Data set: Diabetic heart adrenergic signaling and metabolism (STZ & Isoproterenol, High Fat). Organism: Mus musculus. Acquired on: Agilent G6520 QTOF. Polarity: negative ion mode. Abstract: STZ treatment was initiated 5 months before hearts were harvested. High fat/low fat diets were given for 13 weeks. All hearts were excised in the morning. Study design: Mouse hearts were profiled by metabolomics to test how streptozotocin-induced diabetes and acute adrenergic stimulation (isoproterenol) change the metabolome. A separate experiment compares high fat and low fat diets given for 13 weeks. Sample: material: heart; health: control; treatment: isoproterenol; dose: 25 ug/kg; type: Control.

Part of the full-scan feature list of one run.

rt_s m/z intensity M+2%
245 685.370 1.3e3 -
245 599.418 1.3e3 -
245 744.505 1.1e3 -
246 821.498 3.7e3 -
246 802.509 2.8e3 -
246 101.017 2.0e3 -
246 716.494 1.9e3 -
246 299.247 1.7e3 -
246 420.289 1.6e3 -
246 642.528 1.5e3 -
246 1071.773 1.3e3 -
246 559.445 1.3e3 -
247 363.306 2.9e3 -
247 1034.742 2.4e3 -
247 778.531 2.2e3 -
247 261.208 2.2e3 -
247 834.481 1.7e3 -
247 1040.787 1.1e3 -
247 845.510 1.1e3 -
248 818.491 4.2e3 -
248 785.465 2.4e3 -
248 742.509 2.3e3 -
248 1058.740 2.0e3 -
248 1106.741 1.8e3 -
248 491.286 1.7e3 -
248 640.519 1.5e3 -
248 684.568 1.2e3 -
248 131.025 1.2e3 -
248 1096.767 1.0e3 -
248 683.563 1.0e3 -
249 339.302 3.3e3 -
249 824.519 2.4e3 -
249 457.260 2.3e3 -
249 1042.804 1.9e3 -
249 555.414 1.2e3 -
249 836.503 8.6e2 -
250 557.430 3.0e3 -
250 1082.741 2.2e3 -
250 1036.756 2.1e3 -
250 394.275 1.2e3 -
250 849.550 9.7e2 -
250 861.515 9.4e2 -
251 945.598 2.6e3 -
251 237.209 2.0e3 -
251 394.278 1.3e3 -
251 743.471 1.2e3 -
251 875.520 9.6e2 -
251 780.519 9.5e2 -
251 844.524 9.2e2 -
252 1198.179 1.8e3 -
252 850.523 1.7e3 -
252 876.536 1.6e3 -
252 273.172 1.3e3 -
252 353.195 1.2e3 -
252 434.258 9.1e2 -
253 433.262 2.4e3 -
253 335.200 1.2e3 -
253 947.602 9.3e2 -
253 465.284 8.9e2 -
253 863.526 8.7e2 -
253 1174.180 3.1e3 -
253 239.115 2.4e3 -
253 174.019 2.0e3 -
253 205.184 9.8e2 -
254 467.297 2.8e3 -
254 852.519 1.8e3 40
254 661.370 1.4e3 -
254 851.524 1.2e3 -
254 210.063 9.1e2 -
254 869.521 8.1e2 -
255 218.022 2.0e3 -
255 283.015 1.5e3 -
255 347.238 1.5e3 -
255 195.128 1.3e3 -
255 877.540 1.1e3 -
255 778.510 9.1e2 -
256 535.281 1.2e3 -
256 291.180 9.3e2 -
257 557.263 1.9e3 -
257 95.007 1.7e3 -
257 298.128 8.4e2 -
258 156.054 1.9e3 -
258 176.032 1.4e3 -
259 313.210 1.1e3 -
260 599.207 3.3e3 -
260 255.119 3.1e3 -
260 219.029 1.0e3 -
260 764.507 9.1e2 -
261 297.125 2.7e3 -
261 745.465 1.5e3 -
261 325.200 1.4e3 -
261 897.598 1.2e3 -
262 166.019 3.2e3 -
262 198.063 2.8e3 -
262 238.176 1.7e3 -
262 533.263 1.1e3 -
263 510.269 4.1e3 -
263 235.156 1.3e3 -
263 1148.165 1.2e3 -
263 286.088 9.3e2 -
